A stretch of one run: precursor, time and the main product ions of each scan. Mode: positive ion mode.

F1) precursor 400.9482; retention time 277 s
313.033|100, 314.037|97, 231.068|73, 229.050|72, 175.072|56, 341.071|53, 259.060|44, 259.310|40
99.002|39, 174.061|39, 242.094|39, 257.047|39, 160.047|38, 313.075|38, 154.046|36, 162.068|36
241.049|36, 258.055|36, 337.030|36, 171.112|36, 294.037|36, 297.079|36, 186.067|35, 207.063|35
268.058|34, 295.109|34, 204.078|33, 239.934|33, 277.064|33, 202.061|33, 283.053|33, 314.090|32
128.077|31, 215.073|31, 308.881|31, 123.083|30

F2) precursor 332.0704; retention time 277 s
188.073|100, 242.114|51, 169.069|42, 229.111|42, 250.852|41, 139.006|41, 120.040|40, 214.089|39
211.095|37, 189.079|37, 216.139|37, 203.056|35, 146.027|33, 186.089|32, 162.059|31, 174.056|30
189.074|30, 194.046|30, 162.032|29, 240.100|29, 296.167|29, 170.059|28, 264.127|28, 243.120|28
315.167|28, 191.055|27, 182.055|26, 228.130|26, 314.182|25, 142.142|24, 180.958|24, 294.932|24
177.871|22, 217.064|19, 298.139|14, 234.841|4

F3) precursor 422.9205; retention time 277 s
256.056|100, 162.060|62, 160.957|55, 366.151|55, 147.060|50, 214.054|50, 288.899|44, 358.914|41
313.212|40, 132.044|37, 146.061|36, 174.057|35, 232.956|35, 184.072|34, 196.050|34, 200.077|33
243.020|31, 295.027|31, 193.121|30, 284.129|30, 156.074|27, 267.101|16, 301.116|10, 201.954|9

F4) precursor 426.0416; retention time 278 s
174.053|100, 256.057|91, 196.039|57, 257.057|37, 407.075|20, 336.128|19, 146.057|19, 162.057|18
255.997|18, 255.796|17, 391.206|17, 174.077|17, 133.050|16, 147.993|16, 323.178|16, 126.942|15
183.060|15, 424.259|15, 198.061|15, 227.046|15, 366.269|15, 129.047|15, 132.046|15, 214.043|15
367.164|14, 182.184|14, 184.036|13, 330.373|13, 342.227|13, 128.065|13, 115.036|12, 153.122|12
197.040|12, 359.238|12, 147.063|11, 335.082|11

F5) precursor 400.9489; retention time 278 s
259.060|100, 232.066|31, 174.059|30, 229.051|29, 231.066|22, 267.057|21, 314.035|20, 152.057|19
315.035|19, 369.059|17, 119.086|17, 341.068|17, 297.074|16, 146.065|14, 176.010|13, 230.049|13
314.934|13, 298.043|13, 214.952|13, 255.959|13, 319.037|13, 196.055|12, 132.060|12, 284.042|12
312.016|12, 330.077|12, 104.051|12, 148.049|12, 258.941|12, 198.799|11, 208.052|11, 257.081|11
260.058|11, 191.060|11, 105.031|11, 201.054|11

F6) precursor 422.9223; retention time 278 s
132.043|100, 256.058|98, 196.038|83, 174.057|77, 150.056|48, 219.104|41, 126.042|40, 255.867|40
133.940|39, 134.060|39, 146.059|36, 156.191|36, 186.094|36, 134.099|35, 186.053|35, 314.228|35
341.230|34, 349.103|34, 201.067|32, 355.994|32, 230.073|31, 201.101|30, 219.057|30, 295.198|30
369.935|30, 296.067|29, 159.067|29, 202.087|29, 243.123|29, 189.109|28, 174.085|27, 366.153|27
197.035|26, 276.862|26, 323.092|25, 175.055|24

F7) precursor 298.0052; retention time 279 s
227.072|100, 228.077|46, 181.062|43, 195.053|38, 168.052|31, 171.075|30, 111.083|29, 165.937|29
199.071|27, 204.943|26, 177.218|26, 182.079|26, 184.082|26, 166.070|25, 229.075|25, 211.066|23
197.063|23, 115.055|22, 278.112|22, 142.078|21, 194.926|21, 176.906|21, 183.074|21, 226.060|21
280.207|20, 158.931|18, 225.060|15, 165.069|12, 128.061|10, 165.194|7, 240.813|6, 228.907|3

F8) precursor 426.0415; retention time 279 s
196.036|100, 256.054|91, 132.046|51, 133.050|44, 174.050|34, 147.065|33, 220.940|33, 355.067|32
268.088|30, 241.088|28, 197.043|28, 423.312|28, 146.055|27, 397.003|26, 186.083|26, 394.141|26
123.116|24, 313.209|24, 311.953|23, 366.173|23, 268.019|22, 361.025|22, 175.068|22, 184.072|22
188.057|22, 189.128|22, 278.027|22, 107.080|21, 257.065|21, 414.064|20, 424.205|20, 424.316|20
186.059|20, 292.214|19, 257.040|18, 234.972|17

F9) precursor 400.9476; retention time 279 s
259.060|100, 231.063|54, 241.055|40, 313.035|40, 267.072|32, 175.080|29, 177.020|29, 203.067|29
297.068|26, 342.057|25, 257.047|24, 188.082|23, 232.069|23, 302.063|23, 279.079|22, 285.072|22
354.051|22, 147.080|21, 166.042|21, 243.089|21, 121.045|20, 172.061|20, 213.057|20, 222.069|20
226.022|20, 260.048|20, 193.041|19, 207.068|19, 229.051|19, 132.045|19, 185.064|19, 270.060|19
161.066|18, 162.040|18, 174.055|18, 191.030|18

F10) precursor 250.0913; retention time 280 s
134.974|100, 121.026|96, 205.120|88, 136.109|84, 119.045|81, 116.929|77, 163.113|77, 248.233|77
150.093|70, 155.046|68, 158.099|68, 192.077|65

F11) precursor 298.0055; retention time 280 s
227.071|100, 226.061|64, 228.070|51, 165.070|42, 168.059|38, 112.111|37, 198.067|33, 133.820|32
155.085|32, 209.061|32, 184.061|31, 155.044|31, 159.059|31, 170.088|31, 154.005|29, 161.147|29
173.026|29, 166.073|29, 168.914|29, 189.915|29, 197.060|29, 253.089|29, 282.976|29, 200.080|28
181.060|27, 181.095|27, 182.068|26, 225.048|26, 130.999|25, 238.063|24, 185.050|24, 208.072|23
129.063|22, 193.077|22, 221.017|22, 142.080|21

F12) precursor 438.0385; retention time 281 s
196.066|100, 268.102|94, 214.078|88, 372.097|87, 95.087|84, 272.088|78, 230.073|73, 232.082|73
256.880|70, 190.126|69, 260.105|69, 138.134|66, 250.074|66, 259.086|64, 271.146|64, 187.073|61
231.094|61, 234.107|61, 296.064|60, 181.041|58, 107.139|57, 140.109|57, 151.067|55, 151.040|54
163.068|52, 360.249|51, 197.065|49, 205.088|49, 367.718|49, 298.112|48, 376.985|48, 311.159|46
277.114|43, 286.088|40, 295.369|40, 343.056|39

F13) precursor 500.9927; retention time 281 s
146.061|100, 162.056|56, 186.052|50, 175.088|50, 253.084|50, 204.067|41, 181.064|33, 184.080|31
174.079|28, 225.092|21, 230.108|20, 158.060|20, 197.096|18, 225.052|17, 254.086|17, 186.089|16
170.058|15, 134.061|14, 231.104|14, 171.069|14, 187.066|14, 455.164|13, 202.105|13, 181.100|13
182.068|13, 201.071|12, 147.058|12, 173.082|12, 229.103|11, 201.097|11, 203.063|10, 205.070|10
108.145|10, 212.074|10, 158.081|9, 160.076|9

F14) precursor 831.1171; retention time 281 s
370.201|100, 140.107|44, 205.086|39, 398.194|33, 371.203|26, 416.205|26, 167.129|26, 231.104|20
259.093|19, 399.204|18, 232.110|16, 194.116|11, 291.063|10, 372.201|10, 184.131|9, 276.129|8
166.105|8, 417.219|8, 269.092|8, 101.126|7, 303.230|7, 460.195|7, 286.088|7, 207.820|6
487.108|6, 260.118|6, 95.082|6, 140.078|6, 170.077|6, 192.877|6, 184.156|6, 261.207|6
175.113|5, 329.173|5, 421.238|5, 438.196|5

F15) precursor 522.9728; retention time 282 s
254.101|100, 439.195|65, 181.049|58, 186.064|48, 438.177|48, 137.109|45, 209.049|45, 342.968|45
249.054|43, 182.057|42, 123.065|41, 251.184|41, 213.034|40, 269.069|40, 460.143|39, 257.097|38
276.141|38, 302.087|38, 320.083|38, 155.031|37, 227.085|37, 299.106|37, 198.053|36, 250.181|36
330.066|35, 166.040|34, 286.078|34, 428.178|34, 432.125|34, 171.038|33, 197.067|33, 296.057|33
230.031|32, 231.050|32, 298.081|31, 366.071|31

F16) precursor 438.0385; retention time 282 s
371.207|100, 231.092|66, 233.062|58, 269.125|57, 96.994|55, 287.959|53, 141.038|51, 138.127|47
179.120|47, 434.145|47, 205.089|45, 111.016|44, 167.131|44, 276.117|44, 252.898|42, 372.105|42
152.113|41, 232.076|41, 281.064|41, 235.158|40, 318.976|40, 197.048|39, 214.069|39, 268.085|39
199.099|38, 250.064|36, 287.088|36, 196.069|34, 310.092|34, 397.026|33, 372.059|31, 204.812|27
252.936|24, 323.371|23, 370.210|22

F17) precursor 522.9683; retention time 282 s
155.034|100, 197.065|97, 181.055|89, 250.179|70, 253.087|53, 179.035|49, 226.073|47, 175.078|46
254.113|46, 183.055|44, 126.051|43, 132.081|43, 230.079|43, 189.040|42, 213.025|41, 111.081|41
140.040|41, 270.076|41, 166.031|40, 186.056|40, 297.090|40, 205.083|38, 214.038|38, 300.070|38
160.075|37, 176.086|37, 370.203|37, 174.085|36, 195.103|35, 269.085|35, 339.090|34, 405.426|34
410.704|34, 158.094|34, 455.166|34, 203.118|33

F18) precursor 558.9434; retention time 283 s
291.063|100, 140.107|40, 371.203|33, 146.062|32, 224.051|26, 205.085|25, 341.061|25, 183.036|24
250.105|24, 370.200|23, 329.209|22, 206.090|21, 141.110|21, 292.074|21, 315.276|21, 167.131|20
228.175|20, 384.105|20, 124.004|20, 175.081|19, 277.004|19, 291.146|19, 431.105|18, 213.028|18
439.132|18, 510.123|18, 114.983|17, 232.100|17, 269.089|17, 441.082|17, 454.147|17, 231.104|17
249.049|17, 557.089|17, 157.105|16, 250.070|16

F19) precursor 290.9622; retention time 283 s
181.065|100, 183.079|65, 205.085|61, 187.074|52, 200.001|49, 114.003|44, 112.010|43, 105.067|42
129.072|41, 171.049|41, 142.078|40, 194.054|40, 168.056|40, 179.039|38, 123.981|38, 165.028|37
235.029|37, 250.073|37, 161.063|36, 160.075|35, 239.013|35, 153.064|34, 206.086|34, 241.020|34
152.059|33, 204.077|33, 257.052|33, 283.019|33, 109.989|32, 119.017|32, 132.997|32, 244.045|32
277.049|32, 159.066|32, 171.002|32, 240.048|32

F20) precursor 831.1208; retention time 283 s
370.199|100, 291.062|35, 371.201|31, 231.100|28, 140.107|26, 416.206|21, 194.117|19, 205.085|19
259.100|17, 167.130|17, 292.067|16, 276.126|15, 398.194|12, 206.090|8, 232.100|8, 288.124|8
417.210|7, 168.131|6, 166.123|6, 399.192|6, 372.204|6, 138.129|5, 309.070|5, 118.945|5
293.064|4, 110.982|4, 106.040|4, 125.031|4, 158.026|4, 290.888|4, 204.078|3, 292.863|3
136.865|3, 205.904|3, 304.055|3, 110.098|3

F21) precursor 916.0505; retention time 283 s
370.201|100, 231.101|32, 416.206|29, 371.203|28, 205.086|23, 140.107|20, 167.131|19, 455.160|19
259.096|18, 398.196|16, 204.065|15, 146.060|15, 230.105|12, 456.160|11, 501.161|11, 276.117|10
184.131|9, 399.202|9, 138.128|9, 232.111|9, 175.086|8, 138.090|8, 502.164|7, 789.995|6
417.203|5, 253.086|5, 186.057|5, 147.062|5, 194.118|5, 260.099|5, 483.158|5, 221.090|5
278.132|5, 214.109|4, 533.224|4, 677.979|4

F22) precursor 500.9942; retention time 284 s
146.061|100, 253.086|39, 204.066|36, 181.065|36, 230.104|34, 175.086|27, 158.062|27, 186.055|26
162.054|25, 225.052|20, 174.080|20, 186.090|16, 201.103|16, 254.085|15, 215.083|14, 173.082|13
184.076|13, 160.071|13, 159.063|13, 187.057|12, 134.059|12, 229.096|10, 205.066|10, 147.062|9
171.067|8, 201.066|8, 203.117|8, 153.069|8, 455.158|7, 213.059|6, 169.100|6, 176.089|6
212.067|6, 172.080|5, 187.088|5, 226.057|5

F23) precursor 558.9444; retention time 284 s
291.064|100, 140.106|57, 231.102|51, 306.062|47, 112.110|43, 370.199|41, 371.203|40, 231.038|39
291.183|38, 309.075|36, 205.082|34, 115.074|33, 315.071|33, 276.121|32, 290.040|30, 297.047|30
472.145|29, 510.304|29, 146.058|28, 295.218|28, 329.129|28, 196.055|27, 209.989|27, 539.136|27
141.112|27, 241.063|27, 269.079|27, 490.267|27, 113.118|26, 206.101|26, 250.095|26, 310.064|26
372.189|26, 105.032|25, 124.074|25, 206.056|25

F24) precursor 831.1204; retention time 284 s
370.200|100, 371.205|30, 291.064|24, 231.101|24, 205.086|21, 167.129|19, 398.193|17, 140.107|16
194.115|16, 259.096|15, 416.210|11, 292.061|9, 276.119|9, 138.129|8, 232.106|7, 309.068|7
417.210|7, 166.123|6, 372.204|5, 110.055|5, 112.112|5, 277.127|5, 109.099|4, 184.130|4
141.109|4, 206.093|4, 293.066|4, 95.084|4, 293.087|3, 203.106|3, 213.242|3, 309.682|3
190.068|3, 103.045|3, 399.203|3, 195.121|3

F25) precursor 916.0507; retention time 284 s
370.201|100, 140.108|35, 398.197|33, 371.204|33, 416.205|25, 455.158|22, 231.102|22, 205.085|18
146.059|13, 167.129|13, 194.120|13, 276.122|12, 253.086|12, 501.162|10, 259.095|9, 456.155|8
229.100|8, 417.205|7, 175.087|6, 203.116|6, 112.113|6, 399.200|6, 254.094|6, 230.105|6
372.211|5, 204.065|5, 184.132|5, 166.124|5, 138.125|4, 215.082|4, 502.168|4, 288.133|4
418.204|4, 484.149|3, 221.090|3, 182.054|3

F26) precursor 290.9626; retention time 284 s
231.048|100, 197.047|97, 205.084|75, 101.002|70, 204.075|67, 206.093|65, 236.023|62, 119.047|60
147.067|58, 265.036|58, 142.078|57, 169.020|57, 109.993|56, 165.069|56, 216.010|56, 277.057|55
121.001|54, 143.050|54, 146.029|54, 168.092|54, 177.055|54, 95.084|53, 140.028|53, 153.048|53
197.090|52, 224.021|52, 224.919|52, 132.976|51, 157.060|51, 159.064|51, 196.055|51, 144.051|49
192.057|49, 248.832|49, 259.098|49, 158.119|48

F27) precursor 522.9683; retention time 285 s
181.050|100, 159.069|48, 321.068|41, 167.049|35, 225.043|32, 298.090|29, 166.047|27, 334.950|25
241.036|24, 203.124|23, 377.194|23, 457.130|22, 134.064|22, 222.040|21, 249.068|21, 213.027|21
453.160|21, 171.044|20, 203.013|20, 254.122|20, 187.056|20, 198.067|20, 254.096|20, 146.063|19
297.075|19, 173.080|19, 230.109|19, 250.065|19, 155.033|19, 204.071|19, 216.077|19, 270.061|19
397.006|19, 477.162|19, 216.029|18, 150.937|18

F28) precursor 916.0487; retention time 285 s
370.200|100, 371.202|31, 259.096|26, 416.205|24, 167.130|22, 231.099|22, 398.200|18, 194.119|16
205.086|14, 140.109|14, 455.159|12, 501.167|12, 372.205|12, 399.191|12, 146.060|11, 204.066|11
253.087|10, 166.123|9, 230.104|9, 456.161|8, 113.123|8, 186.051|7, 168.137|7, 276.115|7
677.978|6, 175.088|6, 184.133|6, 247.109|6, 138.128|5, 206.121|5, 212.082|5, 417.207|5
769.994|5, 109.097|5, 229.099|5, 254.093|5

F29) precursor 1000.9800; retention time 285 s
455.159|100, 146.060|92, 204.065|81, 456.165|66, 501.166|55, 253.087|30, 229.100|29, 175.086|28
230.105|28, 205.069|22, 147.065|19, 483.159|19, 502.168|17, 162.056|17, 186.092|17, 247.108|15
221.094|13, 174.079|12, 201.101|11, 227.065|10, 503.193|10, 484.149|9, 184.077|9, 158.058|8
457.159|8, 385.126|7, 298.105|7, 225.091|7, 308.090|7, 254.090|7, 213.900|7, 957.183|7
387.895|7, 128.108|7, 148.084|6, 510.573|6

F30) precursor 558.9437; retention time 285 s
140.110|100, 141.111|76, 372.206|64, 167.128|57, 206.094|56, 370.199|43, 242.093|42, 222.790|40
112.109|38, 260.093|36, 232.102|36, 147.084|35, 143.980|34, 158.124|34, 177.128|34, 197.065|34
363.115|34, 199.920|34, 205.085|32, 202.058|31, 400.197|31, 268.035|30, 340.069|30, 446.032|30
95.085|29, 137.074|29, 266.110|29, 138.130|28, 203.100|28, 141.093|28, 232.037|28, 252.098|28
291.062|28, 455.161|28, 204.106|27, 229.787|27

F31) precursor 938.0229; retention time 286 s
438.185|100, 439.191|65, 523.132|19, 460.182|14, 141.112|12, 140.110|11, 440.194|11, 394.362|11
524.172|10, 197.068|10, 370.199|10, 417.216|10, 281.027|9, 439.115|9, 183.071|9, 435.465|9
653.027|9, 331.767|9, 369.330|9, 169.834|8, 501.418|8, 736.220|8, 107.963|8, 107.979|8
607.260|8, 610.040|8, 441.191|7, 513.194|7, 545.127|7, 230.049|7, 250.174|7, 523.196|7
935.475|7, 259.095|7, 501.150|7, 557.136|7

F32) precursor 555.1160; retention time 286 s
140.108|100, 370.200|61, 205.084|44, 231.102|37, 371.198|36, 141.112|25, 167.129|21, 276.121|16
372.212|15, 280.188|14, 260.097|14, 397.215|14, 112.115|12, 259.091|12, 509.294|11, 203.109|11
226.186|11, 123.087|10, 138.994|10, 278.122|10, 95.087|10, 277.124|10, 177.096|9, 234.187|9
283.093|9, 249.048|8, 165.043|8, 193.127|8, 122.091|8, 175.113|8, 197.129|8, 347.865|8
113.123|8, 235.186|8, 259.236|8, 439.086|8

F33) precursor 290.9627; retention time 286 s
181.064|100, 118.067|61, 159.069|49, 153.072|48, 133.013|41, 167.095|36, 115.059|34, 231.042|34
247.036|33, 219.015|32, 235.075|32, 160.070|32, 253.982|31, 148.075|31, 163.050|31, 277.034|31
95.085|30, 132.010|30, 169.038|30, 178.019|29, 184.049|29, 213.033|29, 155.086|29, 190.016|29
146.115|27, 149.041|27, 165.072|27, 166.070|27, 152.065|27, 227.067|27, 235.045|27, 273.037|27
135.988|25, 171.045|25, 190.079|25, 213.094|25

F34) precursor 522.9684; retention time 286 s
231.043|100, 197.068|64, 204.070|53, 174.079|44, 175.085|43, 321.079|42, 181.051|41, 254.106|36
159.066|34, 185.050|31, 261.056|30, 249.051|29, 213.037|27, 253.047|27, 455.162|27, 162.060|26
265.095|26, 230.104|23, 298.088|22, 201.105|21, 269.060|21, 187.061|20, 457.109|20, 373.069|19
146.058|18, 158.060|18, 277.044|18, 112.012|18, 322.080|18, 226.061|18, 270.033|18, 166.043|17
271.064|17, 162.025|17, 259.035|17, 268.020|17

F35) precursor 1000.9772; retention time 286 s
455.158|100, 501.161|77, 253.085|66, 146.059|65, 204.067|49, 230.104|43, 456.162|40, 502.165|34
175.086|29, 483.155|26, 186.054|22, 174.072|20, 247.105|17, 368.115|16, 186.083|15, 158.064|15
254.094|14, 201.101|14, 205.074|13, 101.993|12, 160.070|12, 457.163|12, 226.064|11, 489.078|11
225.084|11, 229.092|11, 231.109|11, 204.098|10, 277.107|10, 202.092|10, 276.113|10, 739.437|10
133.825|9, 203.063|9, 258.096|9, 487.284|9

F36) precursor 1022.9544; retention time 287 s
523.144|100, 524.147|46, 226.046|28, 558.838|17, 243.064|16, 174.095|14, 197.068|14, 525.194|14
337.114|14, 198.064|13, 298.099|13, 230.097|13, 276.098|13, 299.099|13, 878.230|13, 185.066|12
250.168|12, 281.087|12, 321.077|12, 525.145|12, 781.858|12, 155.034|12, 181.062|12, 231.043|12
254.090|12, 440.100|12, 561.127|12, 413.942|11, 213.964|11, 413.468|11, 229.051|11, 577.304|11
146.063|10, 322.051|10, 517.128|10, 772.100|10

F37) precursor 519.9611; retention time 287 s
250.175|100, 253.091|77, 146.057|74, 197.066|66, 170.070|64, 321.073|61, 489.272|53, 181.053|51
200.001|49, 171.078|46, 254.092|46, 230.085|45, 175.080|43, 135.001|42, 287.078|42, 289.085|42
152.067|41, 233.081|39, 286.768|38, 251.180|37, 405.041|37, 213.034|36, 222.101|36, 327.154|36
455.167|36, 430.116|36, 453.033|36, 174.082|35, 384.113|35, 226.051|34, 243.075|34, 267.007|34
354.028|34, 211.757|33, 279.182|33, 330.091|33

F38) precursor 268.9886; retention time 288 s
226.060|100, 183.054|77, 254.059|69, 168.071|62, 169.073|44, 227.071|28, 184.060|27, 109.026|18
129.070|18, 137.007|17, 167.065|17, 124.103|17, 137.029|17, 133.068|16, 170.072|16, 152.094|15
131.973|15, 157.063|15, 212.145|15, 154.041|15, 253.058|15, 116.026|14, 160.806|14, 204.078|14
225.055|14, 152.062|13, 177.044|13, 260.908|13, 118.046|12, 251.053|12, 158.077|12, 252.052|12
211.083|12, 122.034|11, 183.179|11, 226.827|11

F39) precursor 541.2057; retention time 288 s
146.063|100, 324.919|86, 200.108|83, 252.089|83, 339.013|83, 164.979|81, 324.998|81, 473.166|80
205.987|78, 424.955|78, 117.090|75, 179.001|75, 491.987|73, 229.027|71, 231.037|71, 157.122|69
281.111|69, 310.885|69, 333.393|64, 195.078|63, 386.473|63, 125.988|61, 95.939|59, 410.072|59
155.036|58, 164.918|53, 283.013|53, 509.346|53, 325.680|51, 538.342|47, 400.129|46, 175.137|42
315.661|42, 396.895|41, 338.149|29, 257.186|22

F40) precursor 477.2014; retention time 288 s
250.176|100, 251.180|26, 250.946|15, 287.119|13, 380.894|12, 112.922|11, 227.893|11, 459.273|11
229.027|11, 308.762|11, 353.392|11, 115.977|10, 162.872|10, 249.885|9, 252.095|9, 220.902|9
252.180|9, 204.064|9, 250.262|8, 382.029|8, 153.003|7, 301.137|7, 251.280|7, 299.888|7
251.138|6, 407.187|6, 253.256|5, 249.853|5, 250.061|4, 455.876|4

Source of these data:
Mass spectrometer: maXis
Preparation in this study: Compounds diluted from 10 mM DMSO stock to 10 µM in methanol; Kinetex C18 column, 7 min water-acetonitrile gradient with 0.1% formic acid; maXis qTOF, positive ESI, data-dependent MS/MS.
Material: natural product library compound MLS001304016
Method: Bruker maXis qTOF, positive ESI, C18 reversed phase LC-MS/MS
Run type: standard
Dataset: NIH Natural Products Library
